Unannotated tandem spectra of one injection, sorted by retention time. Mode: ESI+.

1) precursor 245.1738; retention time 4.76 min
107.0815 (75), 111.0759 (77), 120.0864 (91), 129.0913 (97), 135.0789 (75), 139.1148 (76), 139.1406 (84), 143.9915 (73), 148.9910 (76), 149.1123 (80), 150.0581 (100), 163.1447 (97), 172.0722 (75), 181.1594 (79), 199.1758 (89), 205.1251 (72), 209.1477 (87), 243.1555 (85)

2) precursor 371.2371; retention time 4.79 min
133.0852 (28), 155.1061 (26), 163.1093 (36), 173.1191 (29), 180.1490 (30), 193.1228 (36), 245.1459 (29), 269.1429 (33), 270.2451 (38), 279.2332 (50), 294.0796 (30), 295.1920 (27), 313.1841 (32), 314.0853 (29), 331.2162 (28), 363.2269 (28), 369.3522 (33), 371.2367 (100)

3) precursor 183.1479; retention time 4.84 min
84.9591 (30), 117.0411 (33), 123.0784 (31), 137.0986 (34), 143.0699 (41), 143.9916 (30), 149.1294 (35), 156.1375 (100), 157.1425 (57), 159.9794 (34), 161.9718 (37), 162.0189 (55), 163.0895 (31), 165.0807 (35), 167.1098 (31), 173.0123 (29), 179.0705 (36), 183.1440 (93)

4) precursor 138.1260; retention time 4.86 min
82.0650 (21), 95.0833 (22), 96.0824 (25), 110.0985 (47), 121.1059 (26), 138.1263 (100)

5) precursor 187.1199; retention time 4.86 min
97.9914 (36), 126.9479 (40), 127.0868 (29), 163.1046 (27), 169.0788 (46), 171.0958 (28), 175.0788 (34), 181.1246 (46), 184.0175 (29), 187.1219 (100)

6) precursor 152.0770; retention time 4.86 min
93.0723 (44), 97.9914 (53), 108.0485 (62), 120.0603 (55), 123.0629 (53), 123.0784 (35), 124.0529 (61), 129.0607 (40), 137.0546 (55), 138.0244 (48), 138.0665 (34), 140.0143 (46), 140.0590 (59), 140.9237 (10), 141.0701 (100), 142.0706 (51), 147.0176 (54), 152.0793 (61)

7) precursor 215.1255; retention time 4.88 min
97.0962 (45), 105.0522 (100), 106.0126 (32), 107.0672 (37), 119.0822 (31), 135.1229 (42), 144.1443 (32), 154.1968 (19), 155.0645 (37), 169.1567 (49), 179.0599 (10), 180.9536 (20), 181.1167 (25), 181.2104 (21), 194.0805 (41), 196.1352 (42), 199.0048 (32), 213.0962 (31)

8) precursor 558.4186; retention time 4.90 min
117.0910 (100), 131.0660 (32), 156.1107 (28), 175.1333 (44), 185.0814 (22), 215.0622 (21), 233.1653 (43), 259.0774 (22), 373.1908 (36), 415.2342 (31), 445.2532 (22), 451.4562 (24), 525.2587 (40), 541.3915 (87), 542.4039 (23), 556.2316 (23), 556.3705 (22), 558.4262 (89)

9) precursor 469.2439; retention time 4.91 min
111.0842 (22), 121.0315 (21), 145.1148 (22), 147.1092 (22), 173.0175 (21), 183.1555 (22), 225.1568 (21), 227.1256 (42), 245.1471 (21), 292.1675 (29), 295.1346 (28), 401.1816 (22), 453.2548 (23), 453.3039 (22), 466.2560 (24), 467.2246 (21), 467.2603 (63), 469.2418 (100)

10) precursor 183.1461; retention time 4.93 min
84.9591 (34), 113.9583 (48), 129.0620 (47), 141.9545 (53), 143.9996 (57), 153.0437 (56), 156.1333 (72), 157.1316 (40), 161.9693 (52), 165.1497 (64), 170.0910 (53), 177.9801 (34), 183.1483 (100)

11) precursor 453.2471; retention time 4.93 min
89.0573 (38), 95.0484 (30), 135.1130 (54), 173.0620 (34), 196.0906 (39), 215.0390 (30), 267.1604 (35), 268.1743 (32), 275.1877 (40), 298.1785 (31), 299.1198 (32), 303.7065 (34), 305.0764 (34), 339.3011 (33), 359.2004 (34), 367.6512 (32), 451.2697 (38), 453.2454 (100)

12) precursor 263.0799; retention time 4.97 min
125.1022 (13), 132.0417 (10), 148.0630 (9), 156.0858 (9), 165.0677 (9), 178.1219 (10), 188.0926 (10), 203.0546 (11), 206.0883 (15), 209.1934 (11), 213.0175 (9), 213.1307 (10), 219.0859 (9), 229.1323 (9), 234.0771 (11), 235.0851 (9), 236.0678 (9), 263.0793 (100)

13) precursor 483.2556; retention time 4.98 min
101.0607 (78), 107.0896 (46), 139.1077 (51), 164.9937 (52), 181.0742 (43), 207.1370 (45), 230.1234 (46), 243.1087 (45), 271.1887 (43), 290.0509 (77), 332.0964 (45), 348.1494 (43), 415.1246 (48), 466.3257 (50), 467.3214 (55), 481.2343 (66), 481.2766 (61), 483.2492 (100)

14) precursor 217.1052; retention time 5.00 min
91.0542 (29), 92.0032 (34), 97.9932 (32), 99.0805 (34), 102.0608 (19), 105.0505 (31), 121.0948 (22), 135.1124 (20), 146.9909 (9), 155.0667 (21), 173.0800 (22), 199.1304 (28), 202.1604 (26), 217.1038 (100)

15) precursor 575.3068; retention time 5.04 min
125.0912 (50), 129.0936 (39), 157.0849 (62), 171.1002 (46), 175.1003 (41), 213.1114 (45), 227.1257 (79), 231.1208 (46), 383.2162 (75), 387.1998 (100), 401.2129 (64), 419.2178 (38), 521.2709 (67), 529.6780 (39), 540.2862 (43), 557.2906 (56), 573.2870 (45), 573.3022 (39)

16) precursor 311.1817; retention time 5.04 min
105.0720 (53), 119.0821 (54), 124.0816 (53), 135.1131 (53), 147.1129 (59), 149.1051 (55), 177.1259 (63), 191.0845 (62), 202.1067 (59), 209.1173 (75), 216.1130 (58), 242.1058 (49), 255.1191 (100), 263.1602 (52), 279.0993 (61), 290.1595 (63), 303.6683 (49), 309.1930 (83)

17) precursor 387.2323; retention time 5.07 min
98.9835 (57), 123.1377 (54), 128.0745 (58), 147.0752 (47), 171.1033 (53), 200.1024 (47), 201.0004 (50), 204.1608 (47), 218.1602 (53), 246.1244 (48), 251.1333 (54), 293.2963 (56), 297.2279 (53), 320.9005 (49), 351.2062 (50), 384.7143 (74), 385.2680 (60), 387.2336 (100)

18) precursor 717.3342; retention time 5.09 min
160.7973 (84), 165.1009 (71), 173.0644 (72), 187.1505 (74), 198.0801 (71), 207.1284 (74), 220.1349 (94), 224.1198 (95), 240.9532 (71), 271.1724 (78), 290.9555 (81), 311.2211 (72), 331.1443 (100), 351.1789 (74), 596.3345 (86), 629.3075 (76), 652.3442 (71), 711.3975 (83)

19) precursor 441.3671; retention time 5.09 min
89.1166 (42), 95.0928 (40), 98.9836 (44), 111.0443 (40), 111.1156 (50), 114.1195 (49), 149.0984 (51), 169.1613 (46), 174.9919 (46), 207.1084 (41), 275.1511 (42), 320.2889 (100), 340.3083 (42), 345.2881 (43), 407.2746 (43), 422.2265 (53), 423.2455 (41), 423.3521 (42)

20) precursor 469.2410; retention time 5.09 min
109.0570 (26), 111.0815 (26), 166.0858 (27), 171.1379 (100), 183.1715 (39), 198.1333 (25), 219.8401 (26), 239.1268 (46), 244.1917 (25), 257.1364 (37), 275.1469 (30), 293.1929 (28), 347.1230 (38), 357.2209 (42), 365.1268 (49), 383.1437 (34), 453.3142 (35), 469.2380 (31)

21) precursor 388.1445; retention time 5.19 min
109.0944 (37), 132.0738 (18), 148.9803 (17), 167.0685 (18), 187.1505 (17), 239.1321 (48), 257.1392 (56), 275.1533 (59), 275.1974 (18), 299.6802 (17), 331.1548 (21), 347.1216 (21), 353.3468 (20), 365.0636 (17), 365.1323 (100), 383.1430 (84), 384.1464 (27), 385.1515 (17)

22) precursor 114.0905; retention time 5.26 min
81.0008 (10), 114.0920 (100)

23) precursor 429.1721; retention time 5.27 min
97.0667 (8), 133.0657 (20), 185.1110 (13), 239.1281 (24), 257.1438 (37), 275.1523 (39), 293.1617 (11), 298.1370 (9), 347.1159 (22), 365.1319 (100), 366.1286 (29), 367.1277 (11), 383.1389 (51), 384.1415 (33), 385.1376 (8), 388.1440 (11), 401.1510 (10), 402.1560 (8)

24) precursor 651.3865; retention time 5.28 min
87.0476 (15), 133.1015 (14), 161.1050 (18), 177.1310 (14), 183.1769 (16), 185.0867 (15), 223.1324 (15), 251.0547 (16), 323.2697 (15), 326.1943 (100), 327.1974 (20), 365.1330 (31), 384.1689 (16), 411.2940 (13), 459.2526 (14), 571.3873 (14), 631.3413 (15), 644.0291 (16)

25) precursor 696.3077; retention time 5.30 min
176.0928 (25), 239.1243 (41), 257.1457 (52), 275.1533 (26), 308.9580 (58), 331.1491 (29), 347.1198 (43), 365.1323 (100), 366.1192 (47), 366.1402 (36), 367.1272 (27), 383.1392 (46), 473.1139 (28), 473.2151 (25), 533.3184 (46), 655.2866 (78), 656.2819 (37), 673.3002 (28)

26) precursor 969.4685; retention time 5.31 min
184.1386 (11), 352.2766 (21), 352.3459 (12), 353.1353 (100), 353.2816 (10), 354.1401 (43), 355.1291 (25), 473.1221 (13), 477.0735 (13), 584.2938 (11), 625.2797 (12), 656.2897 (13), 657.2899 (13), 660.4304 (15), 660.4476 (18), 661.2972 (26), 662.2965 (11), 663.3082 (20)

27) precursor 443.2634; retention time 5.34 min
89.0585 (55), 93.0760 (49), 123.1180 (71), 133.0913 (47), 151.1167 (43), 153.0829 (48), 171.1174 (72), 185.1246 (46), 233.1702 (44), 269.1402 (43), 291.2371 (49), 338.3058 (43), 376.8094 (58), 380.1077 (52), 399.1093 (69), 422.1312 (43), 423.3099 (59), 443.2622 (100)

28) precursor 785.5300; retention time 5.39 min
81.0707 (7), 169.1355 (8), 177.1099 (8), 194.1273 (8), 209.1504 (14), 217.0989 (8), 238.2425 (9), 257.0941 (10), 268.2621 (100), 269.2667 (21), 367.2432 (7), 371.3271 (68), 372.3308 (18), 498.2561 (7), 727.0018 (10), 733.4396 (8), 782.4451 (10), 783.3851 (9)

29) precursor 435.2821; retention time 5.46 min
107.0669 (42), 112.1088 (43), 160.1073 (42), 185.1250 (44), 185.9231 (47), 219.9785 (43), 237.1450 (40), 338.2466 (42), 341.1251 (86), 357.2508 (40), 358.2509 (42), 359.1591 (54), 364.1525 (39), 365.1480 (53), 371.1311 (39), 417.2728 (100), 418.2903 (61), 428.1863 (39)

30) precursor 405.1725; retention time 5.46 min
113.9654 (38), 127.9890 (45), 136.9206 (43), 153.0926 (40), 154.9330 (42), 177.0727 (46), 190.9522 (45), 194.1205 (38), 241.0796 (46), 270.2335 (39), 323.1249 (71), 341.1225 (52), 364.1444 (100), 378.1608 (53), 390.2269 (39), 395.1715 (45), 397.7403 (51), 400.1640 (48)

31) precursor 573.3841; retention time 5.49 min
107.0823 (42), 119.1045 (36), 121.0947 (44), 135.0823 (38), 141.1241 (36), 151.1116 (36), 192.1848 (38), 227.1245 (62), 243.1953 (39), 245.1342 (69), 251.1584 (38), 261.1255 (36), 289.1451 (100), 311.1228 (71), 315.2032 (37), 369.2250 (37), 548.3447 (37), 555.2960 (45)

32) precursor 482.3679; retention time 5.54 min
97.0608 (56), 99.0800 (100), 129.0551 (65), 135.0396 (57), 135.0719 (57), 173.1298 (59), 183.1258 (61), 193.0762 (60), 209.0584 (64), 249.1810 (63), 286.6887 (62), 287.0624 (57), 334.2300 (63), 335.2375 (64), 419.2581 (61), 465.2468 (63), 468.9394 (57), 480.3005 (86)

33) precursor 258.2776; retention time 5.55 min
81.0672 (13), 85.1058 (15), 90.0518 (14), 111.0822 (11), 113.0604 (18), 114.8620 (15), 127.0823 (13), 159.1382 (13), 167.1381 (11), 181.1542 (11), 183.1745 (26), 204.0647 (12), 224.2065 (12), 225.1451 (13), 225.1898 (11), 228.8228 (17), 243.1619 (12), 258.2775 (100)

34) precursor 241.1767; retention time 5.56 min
139.1149 (27), 141.1245 (32), 148.1164 (32), 182.0972 (30), 185.1546 (20), 205.2021 (29), 207.1717 (27), 215.0303 (25), 223.1303 (26), 229.0605 (9), 241.1744 (100)

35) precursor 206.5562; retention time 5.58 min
105.0334 (100), 106.0380 (13), 115.0048 (8), 125.9845 (7), 161.9922 (13), 162.9906 (6), 177.0044 (10), 177.0388 (11), 179.0008 (14), 180.0002 (7), 187.1427 (8), 195.0471 (53), 195.0788 (13), 196.0490 (13), 196.9128 (8), 197.0106 (16), 201.0037 (9), 204.0532 (21)

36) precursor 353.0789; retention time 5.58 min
93.0455 (29), 99.0451 (38), 101.0713 (29), 105.0385 (45), 109.1070 (41), 110.0372 (32), 119.0844 (30), 121.0951 (37), 147.0780 (38), 195.0927 (42), 233.2252 (38), 245.1063 (38), 254.1895 (28), 269.1928 (42), 291.1154 (36), 319.2298 (40), 331.1928 (60), 353.0807 (100)

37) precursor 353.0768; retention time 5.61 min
80.9616 (43), 101.0633 (37), 125.1047 (39), 133.1018 (43), 151.1145 (43), 163.0743 (43), 211.0381 (38), 260.7635 (36), 261.2099 (45), 299.2714 (46), 313.3083 (54), 314.1816 (36), 323.1737 (43), 331.1913 (100), 335.3036 (54), 339.2355 (51), 351.2085 (42), 353.0750 (40)

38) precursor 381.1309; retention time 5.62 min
111.1115 (14), 123.1181 (14), 154.0512 (13), 175.1078 (14), 184.0779 (13), 185.0869 (16), 199.0637 (17), 199.1534 (15), 203.1371 (15), 246.1405 (15), 246.9052 (14), 263.2087 (28), 291.2001 (21), 295.1609 (14), 341.1271 (13), 347.2639 (15), 356.1852 (13), 381.1333 (100)

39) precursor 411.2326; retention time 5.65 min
125.0933 (27), 133.0671 (26), 149.1317 (30), 177.0861 (33), 189.0672 (33), 189.1301 (27), 207.0799 (32), 220.1174 (27), 223.1283 (28), 267.1173 (30), 277.1035 (28), 311.2166 (34), 333.1770 (27), 341.1965 (27), 345.7058 (29), 393.3365 (27), 409.2406 (28), 411.2335 (100)

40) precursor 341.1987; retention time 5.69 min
89.0611 (18), 95.0833 (10), 99.0827 (10), 107.0703 (100), 110.0559 (9), 111.1262 (9), 121.0979 (9), 187.0211 (20), 188.0262 (8), 195.0871 (9), 240.1212 (8), 248.1344 (10), 254.1418 (12), 261.2397 (10), 302.1919 (15), 305.2050 (9), 306.6967 (9), 317.3677 (10)

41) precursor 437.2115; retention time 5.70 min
139.1056 (20), 161.1355 (20), 163.1098 (19), 175.1552 (19), 188.1038 (24), 200.1056 (24), 210.8243 (21), 215.1294 (26), 273.1832 (19), 300.1970 (23), 308.1117 (21), 376.2043 (22), 405.1735 (19), 417.2751 (20), 434.1271 (22), 435.2229 (29), 435.2822 (24), 437.2170 (100)

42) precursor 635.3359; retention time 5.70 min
159.1106 (38), 175.1394 (39), 195.1342 (47), 271.3103 (51), 301.0932 (43), 354.2296 (45), 366.1815 (45), 367.2492 (44), 446.6879 (44), 467.1253 (42), 473.2591 (51), 487.9583 (39), 529.3765 (40), 591.3121 (42), 595.3165 (43), 598.4539 (39), 633.3243 (83), 635.3404 (100)

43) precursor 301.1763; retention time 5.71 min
118.1406 (17), 123.1161 (15), 145.0863 (14), 147.1239 (15), 149.0737 (14), 153.0587 (15), 211.0584 (14), 226.2223 (31), 239.2307 (15), 252.2789 (16), 256.2220 (14), 271.1862 (16), 281.1492 (17), 282.2745 (18), 283.1661 (14), 283.2758 (29), 291.1699 (16), 301.1757 (100)

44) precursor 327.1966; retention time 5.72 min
91.0602 (39), 93.0667 (34), 111.0425 (34), 111.0781 (34), 135.1161 (34), 139.1221 (34), 169.1902 (36), 195.0262 (35), 199.1649 (34), 234.1552 (43), 245.1065 (40), 251.1940 (37), 268.2572 (33), 291.1970 (35), 293.0215 (39), 310.1882 (37), 319.6883 (34), 327.1946 (100)

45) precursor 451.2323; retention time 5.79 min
95.0871 (13), 109.1089 (12), 158.0740 (11), 189.1109 (11), 193.1232 (10), 199.1637 (14), 226.1541 (10), 236.1758 (10), 322.2982 (9), 356.1286 (10), 367.1531 (10), 371.2757 (100), 372.2695 (26), 373.2703 (13), 394.3109 (11), 422.3901 (9), 435.3289 (12), 448.3106 (11)

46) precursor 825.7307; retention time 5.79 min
91.0581 (4), 154.8564 (4), 190.1073 (4), 258.2116 (6), 258.2780 (100), 259.2782 (16), 260.2899 (6), 293.2046 (4), 456.3434 (4), 515.5493 (45), 516.5541 (12), 516.7100 (5), 517.5580 (5), 570.8506 (4), 687.3318 (4), 710.1788 (3), 779.3841 (3), 822.0328 (4)

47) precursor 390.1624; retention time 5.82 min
85.0708 (36), 85.1029 (29), 131.0933 (30), 138.1365 (30), 139.0773 (33), 145.1172 (32), 149.0152 (36), 219.1570 (29), 220.9736 (30), 259.9741 (33), 261.1821 (77), 287.1872 (38), 288.1886 (30), 305.1966 (32), 367.1484 (100), 368.1460 (49), 379.3026 (35), 385.1538 (62)

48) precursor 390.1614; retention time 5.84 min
107.0734 (61), 107.0940 (53), 140.1109 (47), 145.1030 (45), 176.9568 (44), 220.1619 (44), 237.1273 (48), 243.1546 (52), 253.2041 (44), 258.1538 (44), 270.1754 (47), 299.2747 (47), 305.1983 (95), 349.1246 (51), 360.2036 (55), 367.1390 (100), 368.2027 (46), 374.1867 (50)

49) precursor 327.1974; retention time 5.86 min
75.0426 (58), 103.0333 (60), 114.0879 (55), 118.0886 (58), 127.1138 (74), 171.0092 (70), 177.1657 (90), 185.0221 (95), 187.1835 (61), 199.0377 (62), 199.1227 (64), 206.1116 (69), 227.1960 (57), 248.2628 (82), 275.1549 (69), 286.1173 (100), 290.2376 (69), 320.1788 (71)

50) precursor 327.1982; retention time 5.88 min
91.0504 (100), 105.0710 (67), 121.1042 (76), 129.0506 (55), 153.0878 (68), 171.0073 (68), 173.0749 (55), 183.1312 (50), 201.0372 (60), 221.1863 (54), 237.2126 (89), 265.2507 (55), 266.1677 (49), 266.2552 (51), 279.2187 (60), 279.2918 (51), 285.2903 (62), 308.2021 (54)

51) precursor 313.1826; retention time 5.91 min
85.1019 (59), 90.0498 (100), 91.0538 (79), 96.0899 (54), 105.0322 (49), 105.0994 (51), 107.0896 (48), 149.0555 (50), 181.1217 (46), 185.0256 (65), 209.1521 (50), 215.0591 (53), 254.1889 (50), 266.1643 (51), 279.1953 (53), 295.2175 (56), 296.2978 (48), 311.1614 (48)

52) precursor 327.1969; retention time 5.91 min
81.0652 (42), 123.1179 (41), 125.0555 (45), 131.0841 (45), 150.1407 (46), 151.0214 (44), 169.1122 (42), 171.0046 (63), 183.1715 (48), 185.0358 (43), 197.1552 (42), 233.2247 (42), 267.2551 (52), 271.0971 (42), 281.2185 (47), 303.1589 (42), 307.2751 (49), 327.2017 (100)

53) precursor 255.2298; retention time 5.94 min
93.0761 (44), 97.0617 (48), 111.0821 (56), 111.1240 (48), 120.0908 (43), 123.1136 (49), 127.0688 (44), 135.1168 (84), 149.1293 (57), 185.0300 (51), 194.1958 (49), 203.1795 (47), 218.2075 (47), 219.2070 (100), 236.2077 (47), 237.1086 (44), 237.1821 (48), 238.2229 (44)

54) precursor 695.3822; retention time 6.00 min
91.0808 (4), 133.0845 (5), 148.9873 (68), 150.9821 (6), 177.0808 (4), 183.1743 (4), 216.1538 (4), 276.9783 (4), 296.7725 (4), 313.1978 (4), 341.2650 (9), 359.1854 (100), 360.1897 (13), 361.1828 (6), 371.2273 (4), 393.1552 (6), 618.4736 (4), 693.4557 (4)

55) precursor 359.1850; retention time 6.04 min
86.0730 (6), 105.0363 (9), 148.9878 (100), 150.9855 (18), 166.8167 (9), 166.9995 (14), 168.0050 (9), 175.1470 (7), 179.0889 (7), 203.1793 (9), 213.1133 (9), 226.2129 (12), 296.2843 (15), 305.2358 (9), 324.2138 (8), 357.2623 (22), 357.3617 (8), 359.1858 (18)

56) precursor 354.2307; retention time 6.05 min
109.1027 (38), 135.1135 (40), 175.0892 (43), 195.1173 (42), 211.2024 (100), 229.2151 (81), 242.1321 (42), 264.1961 (44), 276.2502 (42), 289.1780 (44), 294.1686 (42), 296.2375 (53), 313.1775 (47), 325.2169 (44), 335.2374 (47), 337.2751 (44), 339.2623 (41), 354.2291 (65)

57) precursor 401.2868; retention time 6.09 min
89.0610 (5), 107.0712 (5), 133.0827 (10), 148.9910 (6), 151.0435 (7), 151.0956 (17), 166.9992 (5), 190.0197 (5), 234.1974 (6), 296.2957 (10), 297.2955 (7), 319.2856 (32), 320.2900 (14), 340.2719 (5), 359.1819 (6), 384.2899 (5), 399.2702 (5), 401.2852 (100)

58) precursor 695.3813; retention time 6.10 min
148.9882 (50), 150.9859 (15), 151.9929 (11), 183.1689 (11), 219.0981 (11), 265.1666 (15), 293.2003 (12), 313.2340 (12), 339.1787 (11), 341.2517 (11), 359.1865 (100), 360.1889 (28), 361.1831 (16), 401.2971 (10), 415.2343 (11), 421.2144 (16), 693.4290 (17), 693.4755 (15)

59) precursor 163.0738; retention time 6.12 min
91.0372 (25), 105.0334 (49), 106.0349 (28), 126.0065 (33), 136.1019 (3), 163.0773 (100)

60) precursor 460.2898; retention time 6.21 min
111.1114 (14), 117.0861 (14), 133.0838 (24), 137.1405 (14), 163.0943 (16), 195.1196 (25), 199.1167 (16), 231.1740 (16), 242.2046 (15), 250.9917 (15), 280.1295 (14), 351.1552 (24), 363.3108 (100), 364.3140 (28), 380.3377 (17), 380.4104 (14), 392.1755 (18), 452.2545 (14)

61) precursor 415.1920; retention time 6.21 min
78.8717 (46), 97.0647 (45), 107.0855 (42), 136.9160 (42), 172.9415 (77), 186.1022 (40), 190.9457 (58), 199.1756 (45), 281.2552 (39), 295.2621 (100), 297.1767 (40), 369.1568 (97), 370.1580 (40), 387.1732 (95), 388.1831 (44), 391.1710 (46), 405.1849 (48), 413.2684 (66)

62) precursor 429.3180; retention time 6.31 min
105.0345 (9), 108.0858 (7), 151.1512 (6), 175.1422 (7), 187.0313 (7), 197.0021 (6), 199.9989 (9), 221.1335 (6), 226.1097 (7), 264.3034 (8), 309.2907 (6), 329.1946 (7), 367.2173 (8), 369.1664 (6), 371.1552 (8), 387.2579 (6), 427.0859 (7), 429.3211 (100)

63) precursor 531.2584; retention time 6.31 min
123.0675 (5), 133.0842 (8), 148.9863 (5), 173.0831 (5), 188.1094 (5), 197.7981 (5), 217.1315 (5), 281.0858 (5), 283.1727 (5), 362.2628 (6), 411.3119 (6), 412.3074 (8), 451.3653 (18), 452.3631 (7), 528.2112 (6), 529.2269 (6), 529.3585 (5), 531.2568 (100)

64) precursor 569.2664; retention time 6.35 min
133.0807 (12), 189.0363 (10), 207.0554 (13), 225.1504 (9), 233.0667 (14), 251.0768 (7), 277.0969 (6), 331.2142 (14), 357.2200 (15), 375.2375 (7), 401.2545 (13), 419.2718 (7), 445.2835 (13), 446.2899 (8), 489.3173 (51), 490.3150 (18), 567.3091 (7), 569.2622 (100)

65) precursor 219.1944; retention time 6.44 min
97.0981 (27), 122.0572 (29), 163.0818 (19), 175.1578 (43), 186.0997 (51), 198.9851 (28), 201.1844 (100), 202.1896 (81)

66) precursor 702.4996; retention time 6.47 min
89.0566 (12), 133.0807 (13), 157.1233 (11), 175.0970 (11), 207.1487 (12), 227.1983 (100), 235.1567 (12), 243.1321 (11), 326.1786 (11), 407.1885 (12), 425.1972 (12), 425.2715 (12), 451.2494 (11), 454.3373 (13), 457.2742 (14), 605.4135 (22), 685.4553 (11), 702.4962 (35)

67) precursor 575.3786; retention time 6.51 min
161.1331 (54), 177.1078 (56), 195.1094 (54), 199.1283 (59), 205.1282 (69), 226.1396 (56), 227.1267 (86), 283.1258 (72), 303.1838 (57), 350.7328 (62), 371.2523 (71), 397.2195 (77), 471.2592 (54), 487.2781 (61), 559.3356 (82), 570.2961 (63), 573.3555 (96), 573.8411 (100)

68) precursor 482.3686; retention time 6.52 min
89.0586 (39), 119.0844 (45), 127.1496 (41), 183.1154 (42), 227.2009 (100), 228.2115 (52), 233.1676 (39), 276.1517 (39), 291.1121 (41), 293.2154 (39), 310.3106 (38), 434.1853 (53), 434.2226 (53), 436.2422 (50), 437.3058 (40), 452.2127 (41), 474.7872 (52), 480.2606 (40)

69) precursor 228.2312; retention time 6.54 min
81.0762 (27), 98.9680 (20), 99.0412 (20), 123.1204 (19), 127.1093 (20), 139.1080 (18), 151.0339 (26), 153.0807 (18), 187.0367 (15), 188.1039 (21), 195.1316 (26), 211.1334 (23), 212.1456 (12), 216.1308 (28), 228.2346 (100)

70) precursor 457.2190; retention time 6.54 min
128.0659 (22), 133.0825 (27), 137.1315 (24), 157.0981 (23), 195.1160 (50), 195.1433 (31), 196.1465 (22), 265.1702 (22), 283.2520 (25), 324.3005 (24), 373.0034 (21), 377.2656 (27), 377.3267 (28), 378.3367 (27), 441.3141 (25), 454.2828 (24), 455.2995 (43), 457.2191 (100)

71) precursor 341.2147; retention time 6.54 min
91.0521 (87), 107.0817 (49), 115.0902 (100), 135.0514 (55), 140.9994 (61), 159.0087 (84), 163.0721 (94), 199.0438 (52), 199.2069 (50), 264.2654 (58), 277.2264 (54), 283.1593 (59), 284.2743 (58), 296.2767 (50), 305.1635 (58), 323.2776 (55), 339.1345 (53), 341.2172 (76)

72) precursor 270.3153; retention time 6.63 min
97.0667 (10), 109.1007 (9), 125.1356 (10), 147.1260 (9), 151.1534 (8), 181.1299 (10), 228.2036 (8), 251.1651 (9), 251.1966 (8), 255.1821 (8), 270.3124 (100)

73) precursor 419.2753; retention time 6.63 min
142.9367 (5), 160.1176 (4), 187.1452 (5), 191.1042 (4), 199.8187 (4), 221.1213 (5), 222.0357 (4), 283.2626 (7), 285.2903 (4), 316.2246 (7), 351.6748 (4), 380.3990 (4), 395.1750 (14), 396.1770 (4), 411.2418 (5), 413.1873 (7), 417.3803 (4), 419.2763 (100)

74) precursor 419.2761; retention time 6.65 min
95.0832 (5), 133.1025 (5), 173.1220 (4), 200.0970 (5), 211.2024 (4), 287.1827 (7), 313.1953 (5), 317.2010 (4), 324.0279 (5), 339.1288 (4), 339.1983 (5), 354.1843 (4), 378.1922 (5), 383.3418 (4), 395.1669 (7), 401.3423 (4), 417.2207 (4), 419.2773 (100)

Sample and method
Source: Homo sapiens
Mass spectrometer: maXis
This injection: clinical group: healthy; extract: ethanol-water (1:1); material: skin swab, thumb; method: C18 reverse phase, ESI positive, maXis Impact HD
Dataset: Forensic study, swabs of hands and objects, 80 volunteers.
